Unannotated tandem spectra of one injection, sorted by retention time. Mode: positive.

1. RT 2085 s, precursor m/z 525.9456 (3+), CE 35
[404.780, 100%],[469.365, 54%],[501.016, 60%],[508.452, 65%],[517.323, 36%],[588.494, 93%],[654.771, 47%],[789.634, 83%],[810.240, 68%],[1142.689, 47%]

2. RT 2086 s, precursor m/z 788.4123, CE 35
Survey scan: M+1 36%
[500.455, 6%],[511.287, 13%],[528.411, 35%],[629.509, 11%],[640.304, 12%],[657.407, 42%],[658.416, 20%],[675.462, 80%],[770.690, 16%],[771.503, 100%]

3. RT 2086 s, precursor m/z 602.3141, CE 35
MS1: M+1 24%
[357.214, 24%],[375.234, 15%],[471.252, 37%],[540.376, 10%],[550.375, 11%],[557.458, 9%],[567.362, 26%],[568.353, 21%],[584.336, 40%],[585.303, 100%]

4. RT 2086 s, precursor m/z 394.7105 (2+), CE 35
[372.683, 16%],[377.698, 10%],[386.783, 71%],[528.432, 8%],[529.376, 15%],[530.401, 18%],[657.417, 9%],[658.460, 36%],[659.468, 100%],[660.492, 21%]

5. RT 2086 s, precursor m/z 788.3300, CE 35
[500.410, 5%],[511.362, 14%],[528.410, 33%],[629.434, 9%],[640.412, 13%],[657.468, 42%],[658.506, 18%],[675.446, 90%],[770.711, 19%],[771.490, 100%]

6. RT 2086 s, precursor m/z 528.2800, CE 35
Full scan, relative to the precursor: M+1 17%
[269.181, 8%],[286.183, 20%],[371.287, 46%],[381.300, 12%],[382.308, 14%],[399.260, 100%],[500.352, 52%],[510.249, 4%],[511.316, 26%]

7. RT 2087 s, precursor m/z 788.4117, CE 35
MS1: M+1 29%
[500.385, 5%],[511.453, 12%],[528.388, 35%],[629.520, 10%],[640.372, 15%],[657.430, 43%],[658.398, 16%],[675.451, 87%],[770.770, 26%],[771.544, 100%]

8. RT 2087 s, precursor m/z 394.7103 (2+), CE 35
[243.110, 6%],[261.180, 5%],[371.726, 11%],[376.747, 9%],[385.708, 37%],[528.435, 23%],[657.424, 100%]

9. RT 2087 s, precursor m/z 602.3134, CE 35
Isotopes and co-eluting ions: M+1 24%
[357.148, 31%],[375.227, 13%],[454.188, 10%],[471.260, 36%],[472.288, 10%],[550.240, 12%],[567.206, 29%],[568.299, 23%],[584.306, 44%],[585.289, 100%]

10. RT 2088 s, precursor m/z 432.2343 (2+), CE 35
[197.052, 5%],[382.903, 100%],[423.418, 26%],[649.455, 6%],[667.480, 35%],[764.550, 14%]

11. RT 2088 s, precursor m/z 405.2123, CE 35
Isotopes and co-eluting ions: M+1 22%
[129.049, 8%],[166.116, 4%],[222.087, 24%],[240.176, 100%],[258.205, 7%],[387.334, 8%]

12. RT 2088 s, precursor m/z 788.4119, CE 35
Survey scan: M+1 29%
[500.456, 5%],[511.343, 10%],[528.467, 33%],[629.491, 11%],[640.329, 13%],[657.487, 44%],[658.421, 18%],[675.419, 83%],[770.654, 16%],[771.532, 100%]

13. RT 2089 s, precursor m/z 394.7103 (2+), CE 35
[132.051, 4%],[243.191, 5%],[261.102, 6%],[371.728, 11%],[376.733, 6%],[385.724, 40%],[528.447, 22%],[657.443, 100%]

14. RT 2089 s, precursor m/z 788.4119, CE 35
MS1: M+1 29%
[511.425, 15%],[528.395, 32%],[640.564, 11%],[657.474, 48%],[658.443, 25%],[675.467, 85%],[676.530, 29%],[770.810, 20%],[771.536, 100%],[772.503, 45%]

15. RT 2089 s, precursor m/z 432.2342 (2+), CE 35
[334.429, 4%],[382.891, 100%],[423.455, 19%],[649.479, 6%],[667.485, 30%],[668.467, 7%],[764.491, 13%]

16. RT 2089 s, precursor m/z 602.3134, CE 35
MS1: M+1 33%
[357.206, 32%],[375.219, 18%],[471.237, 36%],[472.240, 16%],[550.250, 11%],[567.223, 28%],[568.245, 31%],[584.484, 52%],[585.343, 100%],[586.375, 27%]

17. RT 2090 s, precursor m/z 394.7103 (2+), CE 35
[132.071, 4%],[243.179, 5%],[261.170, 7%],[329.262, 5%],[371.744, 13%],[376.632, 7%],[385.665, 41%],[528.330, 23%],[657.415, 100%]

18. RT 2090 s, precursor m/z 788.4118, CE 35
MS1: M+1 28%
[511.338, 11%],[528.384, 28%],[529.355, 11%],[640.490, 8%],[657.463, 33%],[658.433, 35%],[675.478, 71%],[676.481, 33%],[771.425, 100%],[772.604, 53%]

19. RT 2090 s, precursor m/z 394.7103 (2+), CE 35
[131.992, 4%],[243.147, 6%],[261.062, 7%],[329.285, 4%],[371.743, 9%],[376.697, 7%],[385.778, 53%],[528.357, 26%],[657.449, 100%],[658.462, 19%]

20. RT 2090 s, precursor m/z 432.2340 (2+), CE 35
[197.120, 5%],[382.908, 100%],[423.452, 21%],[649.459, 6%],[667.454, 33%],[668.467, 8%],[764.488, 12%]

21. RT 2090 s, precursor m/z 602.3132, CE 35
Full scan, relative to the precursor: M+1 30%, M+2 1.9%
[357.188, 25%],[375.193, 15%],[454.227, 9%],[471.282, 35%],[472.260, 11%],[567.248, 20%],[568.221, 24%],[584.342, 39%],[585.296, 100%],[586.291, 22%]

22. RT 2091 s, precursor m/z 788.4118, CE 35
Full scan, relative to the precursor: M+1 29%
[511.327, 12%],[528.414, 43%],[629.452, 11%],[657.413, 43%],[658.422, 36%],[675.467, 83%],[676.516, 37%],[770.767, 19%],[771.569, 100%],[772.599, 44%]

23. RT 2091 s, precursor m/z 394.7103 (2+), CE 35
[132.063, 6%],[261.142, 7%],[329.254, 5%],[371.854, 13%],[376.836, 6%],[385.832, 57%],[528.363, 21%],[529.402, 6%],[657.418, 100%],[658.451, 26%]

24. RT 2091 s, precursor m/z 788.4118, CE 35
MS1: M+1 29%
[528.384, 17%],[529.374, 22%],[658.413, 40%],[659.450, 36%],[675.633, 23%],[676.477, 71%],[677.483, 51%],[771.790, 17%],[772.562, 100%],[773.539, 86%]

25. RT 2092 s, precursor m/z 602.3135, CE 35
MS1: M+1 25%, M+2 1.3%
[357.195, 26%],[375.197, 13%],[471.216, 34%],[472.282, 12%],[557.364, 8%],[567.270, 24%],[568.224, 25%],[584.337, 39%],[585.308, 100%],[586.389, 23%]

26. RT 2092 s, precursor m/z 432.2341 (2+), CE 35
[382.981, 100%],[383.823, 6%],[423.428, 30%],[649.497, 4%],[667.481, 31%],[668.472, 9%],[764.551, 12%]

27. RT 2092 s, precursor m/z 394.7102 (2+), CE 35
[132.038, 6%],[243.191, 6%],[261.073, 7%],[329.212, 4%],[371.811, 14%],[385.811, 54%],[528.401, 24%],[529.433, 4%],[657.438, 100%],[658.400, 21%]

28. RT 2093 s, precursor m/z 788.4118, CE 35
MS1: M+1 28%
[528.409, 16%],[529.388, 28%],[658.458, 47%],[659.476, 39%],[675.503, 17%],[676.467, 79%],[677.560, 48%],[771.738, 22%],[772.566, 100%],[773.534, 99%]

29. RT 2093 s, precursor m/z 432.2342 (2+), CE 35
[197.075, 5%],[382.915, 100%],[383.893, 6%],[423.318, 19%],[424.014, 6%],[649.457, 6%],[667.473, 32%],[668.453, 9%],[764.474, 11%],[765.523, 5%]

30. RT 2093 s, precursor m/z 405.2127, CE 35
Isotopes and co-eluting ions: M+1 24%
[128.997, 8%],[222.135, 32%],[240.182, 100%],[258.187, 5%],[387.328, 8%]

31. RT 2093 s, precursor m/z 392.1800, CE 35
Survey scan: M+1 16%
[217.116, 15%],[245.144, 100%],[374.222, 6%]

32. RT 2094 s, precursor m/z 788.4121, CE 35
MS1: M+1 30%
[528.468, 13%],[529.393, 24%],[658.474, 36%],[659.458, 20%],[675.546, 19%],[676.488, 58%],[677.542, 16%],[771.643, 19%],[772.515, 100%],[773.516, 26%]

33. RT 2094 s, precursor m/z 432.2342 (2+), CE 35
[197.043, 5%],[382.947, 100%],[383.858, 6%],[423.466, 25%],[649.449, 4%],[667.482, 31%],[668.482, 10%],[764.498, 11%]

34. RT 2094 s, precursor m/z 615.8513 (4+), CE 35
[431.963, 6%],[555.050, 27%],[576.314, 7%],[583.401, 100%],[600.531, 10%],[701.651, 9%],[739.840, 70%],[771.834, 5%],[777.544, 47%],[1967.169, 22%]

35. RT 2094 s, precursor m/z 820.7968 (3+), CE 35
[647.149, 16%],[739.832, 26%],[768.099, 9%],[771.681, 26%],[777.563, 100%],[809.441, 14%],[873.873, 10%],[930.366, 11%],[1104.540, 9%],[1983.837, 8%]

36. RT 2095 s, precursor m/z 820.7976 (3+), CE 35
[647.165, 12%],[739.730, 19%],[771.440, 12%],[772.140, 11%],[777.635, 100%],[809.515, 11%],[873.896, 12%],[930.416, 8%],[1104.829, 8%],[1844.219, 7%]

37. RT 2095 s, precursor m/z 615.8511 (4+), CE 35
[555.170, 25%],[576.378, 10%],[578.816, 7%],[582.762, 7%],[583.403, 100%],[600.377, 15%],[701.789, 8%],[739.832, 87%],[777.534, 56%],[1986.412, 21%]

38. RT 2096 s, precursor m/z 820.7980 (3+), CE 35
[647.172, 10%],[739.792, 23%],[768.164, 12%],[771.457, 14%],[772.063, 9%],[777.501, 100%],[809.580, 17%],[873.844, 11%],[930.374, 11%],[1109.043, 7%]

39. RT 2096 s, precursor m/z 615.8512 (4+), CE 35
[555.137, 23%],[576.346, 7%],[582.869, 7%],[583.505, 100%],[600.396, 13%],[701.590, 5%],[739.840, 59%],[771.769, 6%],[777.591, 46%],[1932.136, 5%]

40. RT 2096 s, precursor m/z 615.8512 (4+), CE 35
[555.054, 19%],[576.304, 8%],[583.288, 100%],[600.321, 13%],[658.615, 7%],[701.679, 9%],[739.684, 68%],[777.413, 48%],[1915.224, 8%],[1996.372, 14%]

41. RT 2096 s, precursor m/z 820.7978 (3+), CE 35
[647.253, 12%],[739.712, 18%],[768.028, 7%],[771.615, 16%],[777.661, 100%],[809.367, 9%],[930.411, 10%],[1909.727, 7%],[1939.251, 7%],[1974.195, 7%]

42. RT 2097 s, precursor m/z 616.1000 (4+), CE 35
[555.115, 17%],[576.382, 9%],[578.945, 4%],[583.380, 100%],[600.414, 15%],[701.791, 5%],[739.795, 63%],[777.525, 41%],[1953.222, 5%],[1995.423, 6%]

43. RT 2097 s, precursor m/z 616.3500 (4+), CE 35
[555.194, 22%],[576.393, 7%],[583.417, 100%],[600.754, 10%],[701.767, 6%],[739.715, 46%],[740.338, 18%],[777.468, 39%],[778.076, 15%]

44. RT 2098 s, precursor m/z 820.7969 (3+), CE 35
[647.204, 14%],[739.793, 20%],[768.190, 11%],[771.760, 21%],[777.523, 100%],[809.937, 12%],[874.321, 7%],[930.761, 7%],[987.365, 7%],[1104.337, 7%]

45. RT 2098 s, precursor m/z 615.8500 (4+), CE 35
[549.941, 4%],[555.064, 19%],[576.294, 8%],[578.881, 5%],[583.277, 100%],[600.281, 13%],[701.731, 8%],[739.692, 62%],[777.362, 40%]

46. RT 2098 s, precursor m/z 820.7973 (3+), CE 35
[647.191, 9%],[739.754, 15%],[740.406, 7%],[768.054, 7%],[771.442, 7%],[772.113, 11%],[777.643, 100%],[809.579, 15%],[873.837, 9%],[930.433, 10%]

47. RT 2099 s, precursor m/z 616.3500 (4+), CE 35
[555.093, 24%],[576.550, 11%],[579.223, 5%],[583.436, 100%],[600.476, 10%],[701.832, 7%],[739.920, 74%],[777.101, 12%],[777.710, 33%],[1954.588, 21%]

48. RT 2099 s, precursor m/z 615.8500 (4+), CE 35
[555.025, 26%],[572.134, 5%],[578.947, 8%],[583.284, 100%],[600.337, 15%],[658.534, 6%],[701.759, 7%],[739.722, 74%],[777.392, 47%],[1995.006, 9%]

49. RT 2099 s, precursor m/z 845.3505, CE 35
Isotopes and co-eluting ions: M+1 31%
[585.519, 9%],[586.185, 21%],[681.243, 6%],[699.209, 100%],[714.434, 7%],[732.423, 13%],[827.246, 12%]

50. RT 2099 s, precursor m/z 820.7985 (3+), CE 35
[647.153, 16%],[739.689, 29%],[768.150, 9%],[771.610, 24%],[777.396, 100%],[809.529, 19%],[930.421, 9%],[1104.450, 9%],[1108.921, 9%],[1982.230, 13%]

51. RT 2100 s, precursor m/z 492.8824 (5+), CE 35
[412.692, 6%],[437.433, 24%],[465.758, 10%],[480.628, 11%],[549.981, 28%],[555.056, 25%],[583.315, 100%],[715.397, 5%],[739.691, 21%],[1996.831, 19%]

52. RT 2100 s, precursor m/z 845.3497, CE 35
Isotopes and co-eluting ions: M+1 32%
[585.582, 8%],[586.273, 22%],[681.382, 7%],[699.214, 100%],[714.501, 8%],[732.467, 11%],[827.348, 9%]

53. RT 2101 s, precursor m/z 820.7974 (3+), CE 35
[647.170, 13%],[739.724, 26%],[771.683, 26%],[777.444, 100%],[809.322, 8%],[873.561, 8%],[930.417, 12%],[1108.851, 8%],[1936.293, 9%],[1962.298, 8%]

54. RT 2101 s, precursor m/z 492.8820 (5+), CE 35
[412.773, 10%],[437.391, 26%],[465.765, 8%],[480.469, 8%],[550.060, 29%],[555.092, 26%],[576.458, 7%],[579.173, 7%],[583.305, 100%],[739.721, 27%]

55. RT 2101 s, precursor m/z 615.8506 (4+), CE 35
[555.165, 23%],[576.330, 8%],[583.472, 100%],[600.576, 13%],[658.856, 6%],[739.727, 41%],[740.418, 22%],[777.456, 32%],[778.222, 13%],[1992.384, 8%]

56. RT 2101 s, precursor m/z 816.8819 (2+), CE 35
[707.041, 28%],[755.184, 100%],[798.906, 80%],[799.732, 39%],[804.970, 49%],[807.516, 32%],[905.857, 27%],[1012.836, 51%],[1123.207, 31%],[1602.085, 92%]

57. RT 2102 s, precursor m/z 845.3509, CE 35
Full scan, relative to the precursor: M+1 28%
[585.463, 6%],[586.163, 27%],[681.307, 7%],[699.191, 100%],[714.418, 4%],[732.551, 6%],[827.339, 8%]

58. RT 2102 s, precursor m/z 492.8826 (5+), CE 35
[437.418, 29%],[465.724, 12%],[480.480, 9%],[550.001, 28%],[555.073, 28%],[583.323, 100%],[739.695, 23%],[1894.391, 11%],[1988.488, 12%],[1999.622, 8%]

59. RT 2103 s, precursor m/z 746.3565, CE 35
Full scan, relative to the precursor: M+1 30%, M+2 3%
[354.109, 7%],[372.285, 9%],[483.134, 32%],[501.276, 12%],[568.140, 8%],[586.327, 14%],[596.256, 47%],[614.241, 100%],[728.301, 13%],[729.381, 9%]

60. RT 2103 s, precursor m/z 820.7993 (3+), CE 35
[647.241, 14%],[739.668, 28%],[768.046, 11%],[771.553, 21%],[777.412, 100%],[809.704, 17%],[930.772, 9%],[1104.489, 9%],[1968.784, 9%],[1990.863, 11%]

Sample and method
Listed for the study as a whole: food metagenome, blank sample
MS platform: LTQ-FT (Thermo Fisher Scientific)
Run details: food: Cheeses (processed); organism: food metagenome
Project: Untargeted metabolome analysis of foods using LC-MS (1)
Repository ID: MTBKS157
